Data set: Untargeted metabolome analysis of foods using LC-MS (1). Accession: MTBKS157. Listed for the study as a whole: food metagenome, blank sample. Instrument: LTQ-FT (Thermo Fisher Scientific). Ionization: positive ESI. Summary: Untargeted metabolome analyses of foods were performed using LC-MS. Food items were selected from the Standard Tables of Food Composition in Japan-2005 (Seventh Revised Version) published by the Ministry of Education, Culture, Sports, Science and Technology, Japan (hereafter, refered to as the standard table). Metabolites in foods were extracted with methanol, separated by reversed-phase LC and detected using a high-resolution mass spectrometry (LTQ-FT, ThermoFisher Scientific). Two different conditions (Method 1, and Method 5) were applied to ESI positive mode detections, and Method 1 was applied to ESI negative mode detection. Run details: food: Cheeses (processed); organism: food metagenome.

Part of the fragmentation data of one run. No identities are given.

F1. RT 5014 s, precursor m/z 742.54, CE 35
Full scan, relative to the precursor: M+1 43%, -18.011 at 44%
ion 601.5222: 100

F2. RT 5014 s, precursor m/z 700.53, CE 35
ion 337.2087: 19, ion 364.3476: 100, ion 516.6595: 4, ion 575.4362: 12, ion 682.7847: 22

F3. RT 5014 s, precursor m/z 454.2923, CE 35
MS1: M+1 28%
ion 313.3092: 100, ion 436.2048: 7

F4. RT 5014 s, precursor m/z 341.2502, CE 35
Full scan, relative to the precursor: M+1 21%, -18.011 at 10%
ion 247.2712: 4, ion 323.2632: 100

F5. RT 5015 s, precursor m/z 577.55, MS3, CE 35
ion 237.3161: 88, ion 239.0146: 73, ion 247.2463: 47, ion 265.0268: 100, ion 267.4477: 33, ion 304.9209: 41, ion 321.0709: 13, ion 440.2391: 30, ion 467.8441: 22

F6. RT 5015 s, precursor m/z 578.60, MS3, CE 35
ion 188.3386: 18, ion 221.3295: 26, ion 237.1089: 50, ion 239.1916: 43, ion 247.3017: 39, ion 265.3062: 100, ion 266.3454: 51, ion 320.9160: 25, ion 485.5281: 22, ion 503.6337: 33

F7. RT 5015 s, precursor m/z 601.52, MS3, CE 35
ion 263.2105: 27, ion 264.9978: 25, ion 319.0974: 100, ion 329.1473: 67, ion 339.4808: 29, ion 341.4396: 54, ion 527.7001: 62

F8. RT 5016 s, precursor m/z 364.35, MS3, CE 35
ion 266.3888: 100

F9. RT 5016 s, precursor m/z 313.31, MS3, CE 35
ion 94.9449: 26, ion 97.0091: 24, ion 100.7349: 8, ion 109.0715: 32, ion 122.9763: 13, ion 125.1947: 4, ion 126.7399: 8, ion 136.9725: 14, ion 141.1897: 9, ion 151.1216: 6, ion 154.6550: 9, ion 165.1590: 7, ion 215.1776: 8, ion 238.9781: 30, ion 257.2672: 100

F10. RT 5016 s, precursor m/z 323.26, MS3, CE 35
ion 106.9841: 6, ion 109.1595: 16, ion 118.9809: 7, ion 123.0291: 7, ion 134.9921: 17, ion 144.9472: 43, ion 153.1983: 18, ion 156.7182: 9, ion 165.3502: 6, ion 179.1839: 9, ion 182.8951: 31, ion 207.2430: 14, ion 214.9247: 23, ion 221.2813: 16, ion 223.1920: 6, ion 225.1374: 11, ion 239.1583: 15, ion 245.3536: 12, ion 247.1119: 27, ion 249.1766: 6, ion 251.1861: 7, ion 261.2362: 10, ion 263.3619: 7, ion 265.2239: 7, ion 277.2242: 12, ion 281.3682: 20, ion 295.1961: 28, ion 305.2645: 100

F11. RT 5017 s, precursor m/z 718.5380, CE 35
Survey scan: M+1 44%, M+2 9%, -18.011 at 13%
ion 577.5208: 100, ion 578.6245: 60

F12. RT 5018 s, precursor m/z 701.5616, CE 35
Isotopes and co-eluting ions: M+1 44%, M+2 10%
ion 266.2537: 10, ion 267.3272: 5, ion 337.3319: 16, ion 338.3604: 16, ion 364.3298: 100, ion 365.3496: 35, ion 576.7746: 5, ion 682.9851: 13, ion 683.6407: 12

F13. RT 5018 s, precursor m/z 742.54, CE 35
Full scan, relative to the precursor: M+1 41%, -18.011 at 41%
ion 601.5681: 100

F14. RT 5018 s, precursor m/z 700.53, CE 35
ion 266.2791: 6, ion 337.3441: 19, ion 364.3626: 100, ion 575.5814: 4, ion 682.6057: 13, ion 683.4266: 5

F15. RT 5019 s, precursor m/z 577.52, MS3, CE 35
ion 191.0080: 5, ion 205.3623: 7, ion 219.3611: 5, ion 237.1175: 27, ion 238.9102: 43, ion 247.3109: 8, ion 265.3010: 100, ion 267.0076: 7, ion 293.3185: 7, ion 295.5042: 4, ion 313.2550: 5, ion 321.3373: 13, ion 323.5957: 4, ion 341.6761: 6, ion 503.6064: 38, ion 521.6045: 8

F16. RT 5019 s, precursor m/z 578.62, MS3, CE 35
ion 166.2901: 7, ion 175.2022: 14, ion 177.1466: 9, ion 219.3006: 13, ion 237.5753: 38, ion 239.1967: 13, ion 248.1765: 14, ion 265.2892: 100, ion 266.2939: 91, ion 268.0641: 15, ion 293.5613: 7, ion 321.2869: 16, ion 322.1760: 38, ion 326.4877: 13, ion 339.3665: 19, ion 504.5879: 35

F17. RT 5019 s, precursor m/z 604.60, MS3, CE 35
ion 177.6953: 16, ion 195.0108: 7, ion 248.2313: 11, ion 265.3223: 86, ion 266.4682: 100, ion 321.3954: 51, ion 339.4586: 34, ion 340.4335: 12, ion 478.5267: 10, ion 568.0710: 10

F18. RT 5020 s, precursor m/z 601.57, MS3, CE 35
ion 213.4088: 11, ion 220.6469: 17, ion 221.3755: 37, ion 245.4238: 10, ion 246.1418: 30, ion 247.2115: 53, ion 261.1710: 18, ion 262.3987: 7, ion 263.1373: 41, ion 265.2627: 89, ion 317.2223: 27, ion 319.4329: 39, ion 321.3752: 39, ion 323.5516: 21, ion 337.2839: 68, ion 339.3342: 76, ion 341.7457: 11, ion 343.5833: 28, ion 385.8022: 32, ion 503.6050: 21, ion 509.7673: 62, ion 527.8720: 100

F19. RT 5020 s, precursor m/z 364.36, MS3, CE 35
ion 266.3829: 100

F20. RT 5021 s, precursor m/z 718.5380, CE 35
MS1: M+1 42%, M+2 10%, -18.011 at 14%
ion 577.4937: 100

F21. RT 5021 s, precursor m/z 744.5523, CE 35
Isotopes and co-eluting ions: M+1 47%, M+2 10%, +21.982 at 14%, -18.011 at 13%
ion 603.7468: 13, ion 604.6379: 100

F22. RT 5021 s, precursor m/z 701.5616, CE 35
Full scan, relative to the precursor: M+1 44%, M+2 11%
ion 337.3275: 21, ion 338.3820: 6, ion 364.3002: 100, ion 576.5435: 6, ion 645.3502: 4, ion 682.6159: 12, ion 683.5824: 4

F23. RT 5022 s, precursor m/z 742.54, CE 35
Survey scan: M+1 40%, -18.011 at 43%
ion 601.5032: 100, ion 643.3923: 4

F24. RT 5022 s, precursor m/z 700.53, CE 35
ion 337.3264: 20, ion 364.4082: 100, ion 682.6244: 17, ion 683.4092: 4

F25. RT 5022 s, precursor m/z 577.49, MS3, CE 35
ion 194.7556: 12, ion 205.0975: 27, ion 219.5259: 5, ion 220.8547: 12, ion 237.1937: 31, ion 238.8130: 24, ion 239.4235: 10, ion 247.1394: 7, ion 265.2791: 100, ion 267.0072: 12, ion 268.0136: 32, ion 282.1911: 8, ion 293.2103: 25, ion 303.2425: 13, ion 321.3837: 4, ion 328.9715: 6, ion 340.3090: 7, ion 359.6675: 6, ion 404.2295: 17, ion 424.5692: 6, ion 503.3322: 19, ion 521.6279: 32

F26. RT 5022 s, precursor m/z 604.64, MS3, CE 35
ion 191.1135: 6, ion 265.2773: 100, ion 266.3402: 61, ion 322.2892: 22, ion 339.2325: 9, ion 340.4435: 47, ion 512.6778: 9, ion 530.6598: 27

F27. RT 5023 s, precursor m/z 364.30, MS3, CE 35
ion 266.3452: 100

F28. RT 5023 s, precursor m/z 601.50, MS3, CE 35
ion 177.0291: 45, ion 195.2141: 22, ion 196.9825: 49, ion 217.2641: 32, ion 247.2596: 100, ion 263.4654: 44, ion 285.5387: 25, ion 299.5530: 23, ion 317.1521: 42, ion 319.3090: 74, ion 337.3509: 81, ion 339.4916: 20, ion 340.7291: 23, ion 385.1466: 36, ion 417.5372: 17, ion 527.5112: 47

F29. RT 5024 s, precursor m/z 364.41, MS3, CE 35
ion 266.3655: 100

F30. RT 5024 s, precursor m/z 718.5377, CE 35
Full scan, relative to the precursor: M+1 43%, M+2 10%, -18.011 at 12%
ion 576.9448: 12, ion 577.5815: 100

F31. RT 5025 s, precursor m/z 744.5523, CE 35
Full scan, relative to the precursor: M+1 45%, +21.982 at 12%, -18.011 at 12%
ion 603.7397: 24, ion 604.6602: 100

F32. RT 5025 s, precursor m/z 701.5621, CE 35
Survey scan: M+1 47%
ion 337.2852: 14, ion 338.3596: 14, ion 362.2840: 6, ion 364.2880: 100, ion 365.3889: 28, ion 560.6769: 4, ion 576.6121: 6, ion 682.8636: 10, ion 683.6238: 23

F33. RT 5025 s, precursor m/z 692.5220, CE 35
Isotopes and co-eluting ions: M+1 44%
ion 551.5658: 49, ion 552.5974: 100

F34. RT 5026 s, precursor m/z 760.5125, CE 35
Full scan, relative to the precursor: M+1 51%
ion 575.6292: 100, ion 742.3424: 5, ion 743.2753: 8

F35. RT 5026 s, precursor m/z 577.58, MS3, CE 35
ion 185.5715: 5, ion 237.1428: 37, ion 247.1154: 18, ion 265.2632: 100, ion 267.0267: 8, ion 293.1570: 13, ion 307.2015: 7, ion 312.2192: 10, ion 339.3716: 9, ion 483.2086: 6, ion 503.4274: 9, ion 521.5790: 14, ion 550.7178: 11

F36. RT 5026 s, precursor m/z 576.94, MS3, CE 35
ion 176.9697: 22, ion 196.5831: 9, ion 219.1021: 15, ion 221.2734: 16, ion 237.2252: 100, ion 239.2020: 34, ion 247.3509: 51, ion 265.2194: 96, ion 321.4396: 25, ion 339.4102: 11, ion 340.4700: 29, ion 430.0546: 7, ion 503.8508: 59

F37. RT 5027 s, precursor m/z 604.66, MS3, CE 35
ion 180.2050: 5, ion 193.1809: 9, ion 220.1198: 14, ion 247.4244: 19, ion 248.0603: 18, ion 265.3525: 100, ion 266.2424: 38, ion 303.5532: 13, ion 322.2055: 21, ion 324.3716: 13, ion 339.4650: 20, ion 340.5020: 24, ion 373.4229: 8, ion 501.4734: 5, ion 512.7754: 5, ion 530.6791: 15, ion 548.3663: 8

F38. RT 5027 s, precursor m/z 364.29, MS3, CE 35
ion 266.4201: 100

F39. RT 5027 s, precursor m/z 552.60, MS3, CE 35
ion 212.3092: 44, ion 239.0388: 100, ion 240.2192: 85, ion 249.4657: 40, ion 260.2794: 69

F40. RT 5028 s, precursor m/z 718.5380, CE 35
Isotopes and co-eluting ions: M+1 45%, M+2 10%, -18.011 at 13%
ion 577.5527: 100

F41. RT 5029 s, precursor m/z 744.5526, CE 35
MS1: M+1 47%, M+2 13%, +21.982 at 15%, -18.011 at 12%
ion 603.5877: 100

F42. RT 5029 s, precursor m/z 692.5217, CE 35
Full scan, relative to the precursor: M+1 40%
ion 551.0123: 14, ion 551.6125: 100

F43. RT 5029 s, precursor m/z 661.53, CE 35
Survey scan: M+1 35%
ion 184.0514: 34, ion 194.8134: 11, ion 213.0109: 6, ion 303.1731: 8, ion 309.9768: 6, ion 384.4040: 8, ion 386.3972: 5, ion 397.2301: 8, ion 432.9498: 12, ion 433.6986: 8, ion 439.4744: 11, ion 443.9763: 16, ion 449.4642: 5, ion 460.6642: 9, ion 469.7577: 10, ion 491.4850: 9, ion 497.5798: 5, ion 502.1940: 14, ion 515.4430: 20, ion 523.8586: 8, ion 545.4233: 8, ion 563.1522: 6, ion 573.4955: 15, ion 602.3924: 6, ion 625.4233: 8, ion 643.6010: 100, ion 645.0204: 15, ion 645.7289: 18

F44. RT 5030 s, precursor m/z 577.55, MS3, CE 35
ion 165.2026: 13, ion 167.2147: 6, ion 172.6367: 13, ion 193.1604: 6, ion 219.1168: 7, ion 223.2015: 5, ion 237.3330: 60, ion 239.0443: 37, ion 247.2276: 44, ion 265.3015: 100, ion 267.4537: 11, ion 314.5799: 9, ion 321.0612: 13, ion 323.2063: 7, ion 341.4109: 10, ion 467.2275: 6, ion 503.1100: 14

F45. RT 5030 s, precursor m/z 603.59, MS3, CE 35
ion 193.2423: 9, ion 247.3106: 51, ion 265.3434: 100, ion 303.3475: 7, ion 321.3171: 14, ion 339.3558: 55, ion 417.5429: 4, ion 529.6848: 27, ion 567.5322: 7

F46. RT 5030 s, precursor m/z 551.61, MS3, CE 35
ion 164.8924: 46, ion 211.1635: 70, ion 238.9520: 100, ion 261.7383: 16, ion 267.0705: 35

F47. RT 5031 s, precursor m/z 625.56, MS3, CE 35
ion 323.2576: 6, ion 329.4241: 9, ion 341.3720: 100

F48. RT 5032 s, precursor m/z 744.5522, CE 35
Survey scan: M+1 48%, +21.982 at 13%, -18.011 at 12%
ion 602.8795: 12, ion 603.5637: 100

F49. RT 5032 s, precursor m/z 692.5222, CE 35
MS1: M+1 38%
ion 551.4659: 100

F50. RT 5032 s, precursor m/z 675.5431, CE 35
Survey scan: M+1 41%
ion 269.7639: 7, ion 341.1397: 14, ion 365.3809: 33, ion 400.4837: 12, ion 447.3080: 15, ion 551.8389: 6, ion 570.8011: 11, ion 589.3892: 15, ion 608.4732: 12, ion 614.4353: 22, ion 615.7928: 5, ion 622.6238: 21, ion 648.2869: 10, ion 656.7224: 19, ion 657.5296: 100

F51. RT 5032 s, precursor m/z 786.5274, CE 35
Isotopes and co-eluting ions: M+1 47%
ion 601.6080: 100
